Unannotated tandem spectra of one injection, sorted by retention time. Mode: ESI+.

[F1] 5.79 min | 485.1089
485.1076 ... 1000, 301.0478 ... 19, 226.0315 ... 20, 184.9611 ... 24

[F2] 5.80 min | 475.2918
473.3489 ... 83, 419.2268 ... 93, 364.1636 ... 151, 363.1620 ... 960, 308.0972 ... 163, 307.0962 ... 899, 252.0368 ... 75, 251.0309 ... 1000, 225.0266 ... 52, 174.9989 ... 64

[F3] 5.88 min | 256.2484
256.2483 ... 1000, 254.2302 ... 38, 130.0960 ... 69, 116.0806 ... 64, 102.0617 ... 129

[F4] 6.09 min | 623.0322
623.0315 ... 1000, 558.0143 ... 213, 540.0046 ... 762, 477.9870 ... 278, 475.9903 ... 171, 455.9806 ... 169, 415.9672 ... 113, 413.9704 ... 128, 393.9644 ... 165, 331.9437 ... 116

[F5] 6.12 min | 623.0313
623.0306 ... 1000, 558.0151 ... 230, 541.0056 ... 90, 540.0034 ... 759, 477.9853 ... 357, 475.9904 ... 146, 455.9823 ... 155, 415.9658 ... 137, 393.9628 ... 153, 331.9428 ... 105

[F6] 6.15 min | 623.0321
623.0320 ... 1000, 558.0164 ... 241, 541.0056 ... 108, 540.0031 ... 738, 477.9864 ... 252, 475.9893 ... 181, 455.9832 ... 128, 415.9645 ... 98, 393.9618 ... 158, 331.9425 ... 86

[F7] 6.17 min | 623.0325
623.0330 ... 1000, 558.0164 ... 240, 540.0042 ... 727, 477.9857 ... 263, 475.9904 ... 123, 455.9836 ... 101, 415.9659 ... 122, 413.9700 ... 99, 393.9631 ... 124, 331.9419 ... 83

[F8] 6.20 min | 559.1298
559.1290 ... 1000, 557.4139 ... 45, 499.4078 ... 21, 498.3958 ... 62, 497.3933 ... 158, 297.0719 ... 10, 224.0464 ... 20, 176.0160 ... 10

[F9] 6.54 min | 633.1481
633.1497 ... 1000, 567.9033 ... 51

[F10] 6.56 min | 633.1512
633.1490 ... 1000, 631.4783 ... 31, 357.0613 ... 30, 219.0373 ... 24

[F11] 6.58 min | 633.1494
633.1486 ... 1000, 361.0167 ... 11, 358.0619 ... 8, 357.0609 ... 20, 356.0581 ... 14, 355.0631 ... 8, 286.9924 ... 8, 285.9962 ... 8, 227.0170 ... 8, 223.0473 ... 15

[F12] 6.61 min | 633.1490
633.1509 ... 1000, 437.1947 ... 56, 176.0443 ... 61, 133.0723 ... 72, 109.0732 ... 67

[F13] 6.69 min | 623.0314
623.0313 ... 1000, 558.0133 ... 264, 541.0085 ... 88, 540.0041 ... 722, 477.9850 ... 232, 475.9875 ... 155, 455.9848 ... 127, 415.9627 ... 113, 393.9636 ... 159, 331.9432 ... 104

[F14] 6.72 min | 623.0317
623.0311 ... 1000, 558.0157 ... 269, 541.0076 ... 83, 540.0034 ... 756, 477.9866 ... 312, 475.9910 ... 149, 455.9845 ... 137, 415.9644 ... 107, 413.9689 ... 91, 393.9626 ... 152

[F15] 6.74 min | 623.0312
623.0317 ... 1000, 558.0147 ... 225, 541.0048 ... 80, 540.0036 ... 667, 477.9842 ... 240, 475.9877 ... 149, 455.9848 ... 137, 413.9710 ... 82, 393.9654 ... 158, 331.9430 ... 78

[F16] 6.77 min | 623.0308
623.0320 ... 1000, 558.0150 ... 267, 541.0065 ... 109, 540.0033 ... 764, 477.9848 ... 324, 475.9902 ... 185, 455.9813 ... 138, 415.9680 ... 101, 393.9626 ... 173, 331.9437 ... 113

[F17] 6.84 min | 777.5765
777.5717 ... 1000, 359.1505 ... 19, 245.0965 ... 19, 107.9363 ... 20

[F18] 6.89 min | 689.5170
689.5175 ... 1000, 687.5541 ... 38, 687.4785 ... 45, 359.0077 ... 31, 357.0546 ... 41, 356.0612 ... 32, 225.0367 ... 39, 190.8797 ... 45, 184.8707 ... 33

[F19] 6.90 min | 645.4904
645.4923 ... 1000, 643.6106 ... 18, 643.4721 ... 25, 336.1058 ... 20, 184.9679 ... 21, 184.8685 ... 24, 176.0458 ... 33, 175.0149 ... 22, 80.9168 ... 18

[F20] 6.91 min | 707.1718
707.1701 ... 1000, 705.5257 ... 12, 551.3229 ... 19, 495.2588 ... 16, 358.0537 ... 11, 357.0548 ... 18, 355.0580 ... 22, 306.9307 ... 12, 301.0461 ... 15, 80.9163 ... 13

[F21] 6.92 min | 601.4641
601.4626 ... 1000, 599.5715 ... 41, 599.3463 ... 45, 192.9924 ... 49, 191.0082 ... 37, 184.8690 ... 44, 80.9194 ... 61

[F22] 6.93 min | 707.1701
707.1694 ... 1000, 705.5135 ... 9, 663.4572 ... 10, 495.2622 ... 12, 361.0191 ... 10, 359.0175 ... 13, 357.0618 ... 17, 355.0612 ... 18, 300.0486 ... 15, 223.0456 ... 18

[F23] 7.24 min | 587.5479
587.5477 ... 1000, 585.4769 ... 20, 529.4530 ... 14, 184.8718 ... 19

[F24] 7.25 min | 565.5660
328.3261 ... 66, 327.3260 ... 433, 311.2995 ... 229, 310.2998 ... 982, 309.3137 ... 252, 299.2936 ... 471, 283.2729 ... 189, 282.2663 ... 1000, 281.2825 ... 250, 184.9592 ... 102

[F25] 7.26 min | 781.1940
781.1902 ... 1000, 664.4415 ... 20, 373.0876 ... 29, 371.0887 ... 27, 357.0592 ... 64, 301.0581 ... 37, 223.0519 ... 21, 184.8686 ... 29, 109.0730 ... 20, 75.0130 ... 23

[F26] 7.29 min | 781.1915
781.1913 ... 1000, 371.0950 ... 18, 360.0199 ... 14, 358.0609 ... 17, 357.0591 ... 32, 356.0587 ... 31, 355.0614 ... 26, 299.0512 ... 20, 225.0457 ... 16, 223.0454 ... 20

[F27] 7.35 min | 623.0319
623.0318 ... 1000, 558.0152 ... 143, 541.0048 ... 93, 540.0016 ... 614, 477.9854 ... 273, 475.9874 ... 99, 455.9818 ... 108, 415.9637 ... 90, 413.9739 ... 156, 393.9633 ... 131

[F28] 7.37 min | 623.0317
623.0324 ... 1000, 558.0141 ... 206, 540.0025 ... 677, 477.9836 ... 291, 475.9889 ... 185, 455.9816 ... 122, 415.9659 ... 144, 413.9713 ... 95, 393.9618 ... 109, 331.9448 ... 96

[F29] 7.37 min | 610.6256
566.5650 ... 191, 565.5623 ... 239, 327.3275 ... 444, 311.3028 ... 156, 310.3011 ... 790, 309.3126 ... 258, 299.2957 ... 454, 283.2700 ... 144, 282.2659 ... 1000, 281.2809 ... 304

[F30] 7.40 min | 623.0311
623.0327 ... 1000, 558.0155 ... 282, 541.0052 ... 110, 540.0050 ... 793, 477.9837 ... 375, 475.9921 ... 158, 455.9794 ... 129, 415.9639 ... 91, 413.9691 ... 110, 393.9650 ... 146

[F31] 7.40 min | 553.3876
553.3902 ... 435, 551.6282 ... 277, 551.3548 ... 706, 551.3082 ... 103, 550.6312 ... 370, 315.1703 ... 64, 314.1736 ... 122, 313.1690 ... 1000, 263.1833 ... 69, 107.9396 ... 64

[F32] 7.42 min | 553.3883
553.3885 ... 524, 551.6332 ... 135, 551.3538 ... 369, 550.6271 ... 288, 315.1718 ... 52, 314.1714 ... 282, 313.1696 ... 1000, 312.1604 ... 74, 283.2682 ... 37, 263.1839 ... 144

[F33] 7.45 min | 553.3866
553.3850 ... 258, 551.6246 ... 195, 551.3530 ... 1000, 551.2855 ... 44, 550.6270 ... 424, 413.2277 ... 58, 314.1776 ... 88, 313.1686 ... 410, 312.1729 ... 78, 298.3392 ... 51

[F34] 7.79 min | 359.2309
359.2314 ... 1000, 278.1846 ... 50, 269.0851 ... 122, 268.0844 ... 279, 184.9583 ... 58, 184.8704 ... 49, 80.9179 ... 75

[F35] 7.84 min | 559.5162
559.5164 ... 1000, 557.4800 ... 50, 557.4388 ... 59, 557.2680 ... 36, 351.1754 ... 38, 263.1460 ... 37, 184.9597 ... 70, 184.8695 ... 34, 86.0653 ... 42

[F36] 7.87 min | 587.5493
587.5476 ... 1000, 253.0931 ... 24, 223.0756 ... 25, 184.9607 ... 47, 176.0423 ... 45

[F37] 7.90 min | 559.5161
559.5153 ... 1000, 557.4881 ... 57, 557.4368 ... 123, 323.9414 ... 42, 192.9874 ... 39, 191.0147 ... 47, 184.9597 ... 75, 184.8722 ... 65, 165.0644 ... 38, 80.9170 ... 72

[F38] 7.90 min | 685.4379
685.4376 ... 1000, 683.5915 ... 53, 683.4367 ... 955, 335.8823 ... 54, 295.1364 ... 51, 226.9304 ... 63, 184.9581 ... 79, 176.0073 ... 60, 162.0299 ... 71, 133.9934 ... 71

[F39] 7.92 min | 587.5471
587.5484 ... 1000, 585.4421 ... 28, 242.9193 ... 26, 235.1110 ... 39, 184.9603 ... 48, 176.0480 ... 26, 80.9183 ... 29

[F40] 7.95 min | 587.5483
587.5460 ... 1000, 558.0114 ... 22, 329.1433 ... 25, 216.9076 ... 26, 190.8816 ... 25, 184.9612 ... 34, 184.8674 ... 29, 176.0456 ... 33, 175.0150 ... 25, 158.9402 ... 25

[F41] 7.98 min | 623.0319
623.0300 ... 997, 558.0135 ... 355, 540.0042 ... 1000, 477.9842 ... 440, 475.9930 ... 152, 455.9789 ... 189, 415.9685 ... 119, 393.9671 ... 211, 351.9489 ... 158, 125.9657 ... 131

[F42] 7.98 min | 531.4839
531.4827 ... 1000, 529.4020 ... 122, 381.7953 ... 39, 184.9595 ... 96, 176.0464 ... 83, 160.0129 ... 54, 80.9183 ... 44

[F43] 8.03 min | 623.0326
623.0325 ... 1000, 621.4151 ... 113, 558.0183 ... 195, 541.0034 ... 136, 540.0035 ... 951, 477.9886 ... 445, 475.9843 ... 154, 455.9843 ... 224, 415.9664 ... 153, 413.9690 ... 131

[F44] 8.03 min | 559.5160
559.5160 ... 1000, 557.4332 ... 133, 557.3695 ... 36, 319.1690 ... 28, 252.9512 ... 31, 242.9210 ... 28, 184.9608 ... 39, 184.8702 ... 61, 176.0486 ... 52, 80.9166 ... 45

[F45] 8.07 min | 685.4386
685.4380 ... 826, 683.4306 ... 1000, 683.3386 ... 61, 341.2021 ... 57, 336.1194 ... 69, 185.8707 ... 62, 184.9583 ... 102, 184.8711 ... 58, 161.9963 ... 61, 133.9924 ... 54

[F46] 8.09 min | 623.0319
623.0306 ... 1000, 558.0156 ... 336, 541.0020 ... 104, 540.0026 ... 744, 477.9877 ... 184, 475.9857 ... 184, 455.9776 ... 145, 415.9661 ... 139, 413.9709 ... 145, 393.9669 ... 157

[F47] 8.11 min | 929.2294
929.2286 ... 1000, 430.0908 ... 37, 373.0888 ... 88, 371.0859 ... 60, 359.0169 ... 50, 356.0592 ... 111, 355.0684 ... 119, 162.0314 ... 37

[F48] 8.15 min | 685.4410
685.4410 ... 917, 683.6360 ... 68, 683.4367 ... 1000, 683.3270 ... 59, 682.2882 ... 50, 357.1920 ... 61, 242.9151 ... 53, 176.0468 ... 95

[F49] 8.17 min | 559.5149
559.5150 ... 1000, 557.4406 ... 135, 226.9370 ... 45, 184.9620 ... 91, 184.8720 ... 38, 176.0432 ... 52, 162.0270 ... 37, 130.9825 ... 38, 80.9171 ... 57

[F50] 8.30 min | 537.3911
537.3913 ... 1000, 381.7899 ... 94, 318.7881 ... 64, 299.2982 ... 71, 283.2708 ... 92, 282.2672 ... 296, 281.2831 ... 71, 184.9574 ... 83, 176.0444 ... 67, 132.9620 ... 72

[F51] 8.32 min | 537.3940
537.3930 ... 1000, 535.3128 ... 23, 363.7835 ... 29, 307.1001 ... 20, 299.2943 ... 42, 283.2701 ... 18, 282.2675 ... 139, 184.9586 ... 48, 176.0441 ... 30, 162.0263 ... 33

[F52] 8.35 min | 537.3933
537.3918 ... 1000, 309.1042 ... 32, 300.2932 ... 31, 299.2964 ... 28, 283.2671 ... 67, 282.2651 ... 159, 256.2532 ... 35, 184.9619 ... 58, 176.0447 ... 43, 80.9179 ... 44

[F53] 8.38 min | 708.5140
665.4626 ... 124, 664.4541 ... 505, 663.4523 ... 848, 608.3952 ... 484, 607.3893 ... 1000, 552.3303 ... 418, 551.3265 ... 999, 496.2688 ... 261, 495.2611 ... 838, 439.1999 ... 121

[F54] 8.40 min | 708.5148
664.4551 ... 401, 663.4562 ... 771, 608.3947 ... 437, 607.3915 ... 972, 553.3358 ... 84, 552.3314 ... 299, 551.3282 ... 1000, 496.2659 ... 302, 495.2628 ... 791, 439.1982 ... 173

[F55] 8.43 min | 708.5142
665.4610 ... 108, 664.4587 ... 389, 663.4548 ... 791, 608.3939 ... 447, 607.3913 ... 995, 552.3309 ... 382, 551.3266 ... 1000, 496.2677 ... 327, 495.2634 ... 796, 439.1971 ... 142

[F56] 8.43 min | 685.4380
685.4383 ... 1000, 683.4376 ... 81

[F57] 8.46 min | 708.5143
665.4626 ... 94, 664.4596 ... 314, 663.4545 ... 725, 608.3942 ... 384, 607.3912 ... 962, 552.3300 ... 379, 551.3264 ... 1000, 496.2661 ... 283, 495.2620 ... 844, 439.1983 ... 138

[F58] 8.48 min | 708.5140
664.4583 ... 389, 663.4536 ... 819, 609.3947 ... 99, 608.3943 ... 430, 607.3901 ... 969, 552.3307 ... 404, 551.3264 ... 1000, 496.2666 ... 267, 495.2623 ... 839, 439.1962 ... 147

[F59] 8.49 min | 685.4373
685.4376 ... 1000, 683.4397 ... 26

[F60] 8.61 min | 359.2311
359.2308 ... 1000, 269.0872 ... 65, 268.0813 ... 251, 184.9601 ... 117, 176.0454 ... 101, 158.9429 ... 82, 120.9441 ... 59, 90.9478 ... 65

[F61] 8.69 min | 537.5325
537.5317 ... 44, 300.2957 ... 46, 299.2926 ... 229, 284.2731 ... 24, 283.2700 ... 177, 282.2660 ... 1000, 281.2809 ... 158, 184.9581 ... 33

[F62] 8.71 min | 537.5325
537.5302 ... 24, 300.2961 ... 43, 299.2926 ... 208, 284.2720 ... 29, 283.2692 ... 240, 282.2656 ... 1000, 281.2807 ... 132

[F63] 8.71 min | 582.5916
538.5341 ... 64, 537.5327 ... 207, 300.2961 ... 109, 299.2931 ... 462, 284.2718 ... 45, 283.2701 ... 193, 282.2667 ... 1000, 281.2817 ... 262

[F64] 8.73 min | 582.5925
539.5345 ... 28, 538.5335 ... 80, 537.5311 ... 177, 300.2961 ... 90, 299.2932 ... 453, 283.2686 ... 198, 282.2657 ... 1000, 281.2818 ... 241, 176.0452 ... 25

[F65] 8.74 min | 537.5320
537.5348 ... 32, 300.2961 ... 38, 299.2917 ... 216, 284.2722 ... 26, 283.2695 ... 186, 282.2654 ... 1000, 281.2810 ... 141, 184.9582 ... 29

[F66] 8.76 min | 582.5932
538.5365 ... 98, 537.5330 ... 203, 300.2964 ... 117, 299.2924 ... 459, 283.2695 ... 200, 282.2662 ... 1000, 281.2815 ... 307, 184.9595 ... 33, 176.0434 ... 33, 133.9946 ... 30

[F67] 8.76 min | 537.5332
537.5399 ... 25, 300.2952 ... 57, 299.2935 ... 272, 284.2748 ... 25, 283.2690 ... 269, 282.2668 ... 1000, 281.2814 ... 189, 192.9892 ... 29, 176.0455 ... 37, 133.9927 ... 27

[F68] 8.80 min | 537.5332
537.5269 ... 54, 299.2941 ... 261, 284.2791 ... 45, 283.2650 ... 253, 282.2671 ... 1000, 281.2810 ... 153, 256.2484 ... 51, 184.9589 ... 55, 176.0429 ... 70, 162.0286 ... 45

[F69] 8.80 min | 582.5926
579.2804 ... 30, 538.5427 ... 68, 537.5341 ... 170, 377.2223 ... 29, 300.2969 ... 104, 299.2935 ... 440, 283.2689 ... 259, 282.2664 ... 1000, 281.2832 ... 279, 176.0477 ... 100

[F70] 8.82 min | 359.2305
359.2298 ... 1000, 269.0801 ... 48, 268.0818 ... 287, 184.9569 ... 101, 162.0257 ... 51

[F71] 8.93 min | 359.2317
359.2305 ... 1000, 286.1032 ... 41, 268.0832 ... 332, 176.0521 ... 38, 164.9921 ... 57, 162.0274 ... 42, 158.9449 ... 49, 90.9462 ... 54

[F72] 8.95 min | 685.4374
685.4380 ... 1000, 683.4346 ... 449, 683.3709 ... 25, 359.0267 ... 19, 242.9224 ... 20, 162.0267 ... 27

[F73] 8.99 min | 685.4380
685.4382 ... 1000, 683.4327 ... 591, 287.0310 ... 28, 226.9352 ... 25, 216.9061 ... 54, 184.9588 ... 31, 176.0480 ... 46, 162.0251 ... 33

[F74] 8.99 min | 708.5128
664.4601 ... 354, 663.4510 ... 796, 608.4001 ... 299, 607.3931 ... 706, 553.3287 ... 133, 552.3336 ... 541, 551.3250 ... 1000, 496.2603 ... 223, 495.2625 ... 760, 439.1966 ... 185

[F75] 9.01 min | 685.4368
685.4348 ... 1000, 683.6278 ... 41, 683.4342 ... 574, 341.1489 ... 29, 226.9343 ... 38, 216.9049 ... 39, 176.0453 ... 60, 162.0300 ... 36, 158.9433 ... 30, 137.0359 ... 27

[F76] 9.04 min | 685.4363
685.4374 ... 1000, 683.5005 ... 33, 683.4314 ... 488, 226.9325 ... 42, 216.9053 ... 40, 195.0525 ... 33, 176.0427 ... 58, 175.0135 ... 43, 162.0284 ... 37, 133.9938 ... 61

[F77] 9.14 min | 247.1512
165.0925 ... 109, 148.0632 ... 145, 125.0653 ... 114, 124.0605 ... 1000, 107.0329 ... 83, 83.0333 ... 56, 80.9169 ... 51

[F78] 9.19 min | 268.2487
268.2502 ... 218, 266.2339 ... 68, 227.2406 ... 123, 226.2354 ... 1000, 186.1981 ... 102, 114.1042 ... 94, 97.0716 ... 202, 85.0732 ... 93, 83.0544 ... 130, 69.0395 ... 93

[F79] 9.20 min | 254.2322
254.2329 ... 237, 213.2269 ... 119, 212.2179 ... 1000, 210.2048 ... 110, 184.9573 ... 112, 137.1081 ... 58, 128.1215 ... 61, 111.0890 ... 68, 100.0843 ... 73, 83.0541 ... 63

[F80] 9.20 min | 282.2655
282.2633 ... 380, 241.2533 ... 130, 240.2521 ... 1000, 238.2345 ... 71, 142.1341 ... 55, 128.1147 ... 72, 100.0827 ... 65, 95.0561 ... 48, 83.0555 ... 178, 69.0362 ... 89

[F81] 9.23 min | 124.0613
124.0607 ... 1000, 122.0700 ... 140, 107.0357 ... 69, 84.0149 ... 39, 83.0295 ... 207, 80.0200 ... 48, 77.0063 ... 39

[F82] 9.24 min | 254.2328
254.2315 ... 120, 213.2231 ... 102, 212.2193 ... 1000, 210.2040 ... 56, 128.1185 ... 60, 114.1026 ... 47, 111.0896 ... 71, 100.0845 ... 53, 98.0684 ... 51, 86.0680 ... 67

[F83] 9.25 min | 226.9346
185.1841 ... 82, 184.1852 ... 1000, 148.0629 ... 261, 145.0619 ... 72, 128.1182 ... 106, 97.0733 ... 122, 90.9468 ... 819, 86.0694 ... 133, 83.0559 ... 94, 72.0497 ... 73

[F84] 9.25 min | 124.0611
124.0607 ... 1000, 122.0664 ... 70, 121.0638 ... 64, 110.0549 ... 24, 107.0321 ... 111, 106.0383 ... 45, 95.0316 ... 35, 83.0293 ... 240, 80.0177 ... 45, 79.0213 ... 41

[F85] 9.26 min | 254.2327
254.2327 ... 121, 213.2196 ... 85, 212.2199 ... 1000, 172.0691 ... 112, 137.1082 ... 77, 123.0898 ... 58, 114.0985 ... 59, 107.0314 ... 60, 83.0548 ... 63, 69.0359 ... 52

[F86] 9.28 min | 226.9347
189.0938 ... 141, 185.1902 ... 146, 184.1852 ... 1000, 172.0657 ... 106, 148.0638 ... 269, 124.0611 ... 102, 117.9537 ... 103, 116.9451 ... 99, 97.0725 ... 113, 90.9468 ... 589

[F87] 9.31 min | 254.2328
254.2295 ... 111, 218.8474 ... 48, 213.2239 ... 133, 212.2203 ... 1000, 174.8443 ... 47, 170.1723 ... 53, 156.1542 ... 94, 134.8483 ... 51, 97.0712 ... 44, 83.0563 ... 50

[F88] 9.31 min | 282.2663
282.2627 ... 179, 241.2569 ... 263, 240.2532 ... 1000, 228.8762 ... 68, 226.8814 ... 72, 218.8494 ... 96, 115.9376 ... 87, 109.0764 ... 88, 97.0734 ... 84, 83.0555 ... 123

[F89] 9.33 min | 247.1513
189.0931 ... 40, 165.0943 ... 59, 148.0638 ... 213, 135.9463 ... 63, 125.0621 ... 38, 124.0612 ... 1000, 123.0667 ... 23, 117.9342 ... 33, 107.0329 ... 101, 83.0325 ... 55

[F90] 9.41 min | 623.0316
623.0312 ... 1000, 558.0134 ... 233, 540.0034 ... 703, 477.9845 ... 255, 475.9895 ... 161, 455.9820 ... 155, 415.9665 ... 93, 413.9710 ... 85, 393.9613 ... 130, 331.9427 ... 85

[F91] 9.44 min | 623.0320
623.0320 ... 1000, 558.0157 ... 238, 541.0059 ... 87, 540.0040 ... 793, 477.9839 ... 269, 475.9880 ... 140, 455.9830 ... 152, 415.9664 ... 107, 413.9710 ... 98, 393.9621 ... 201

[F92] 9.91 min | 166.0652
139.9754 ... 51, 124.0619 ... 104, 122.9858 ... 57, 121.0558 ... 74, 120.0530 ... 235, 103.0263 ... 185, 102.9404 ... 143, 93.0419 ... 91, 84.9293 ... 1000, 72.9042 ... 66

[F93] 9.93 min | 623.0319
623.0322 ... 1000, 558.0162 ... 268, 541.0082 ... 101, 540.0034 ... 744, 477.9850 ... 279, 475.9913 ... 159, 455.9843 ... 124, 415.9656 ... 126, 413.9700 ... 111, 393.9644 ... 159

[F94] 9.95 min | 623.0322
623.0320 ... 1000, 558.0139 ... 222, 541.0069 ... 103, 540.0036 ... 704, 477.9853 ... 267, 475.9905 ... 144, 455.9822 ... 135, 415.9677 ... 96, 393.9630 ... 141, 331.9428 ... 106

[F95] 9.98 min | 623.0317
623.0319 ... 1000, 558.0147 ... 221, 541.0054 ... 80, 540.0034 ... 754, 477.9836 ... 297, 475.9886 ... 160, 455.9832 ... 139, 415.9662 ... 102, 413.9688 ... 102, 393.9619 ... 168

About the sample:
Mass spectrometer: impact HD
Run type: pooled QC
Method: C18 reversed phase, positive ESI, Q-TOF (impact HD)
Study: Amycolatopsis sp AA4 - small dataset
Tags: Amycolatopsis, Actinobacteria
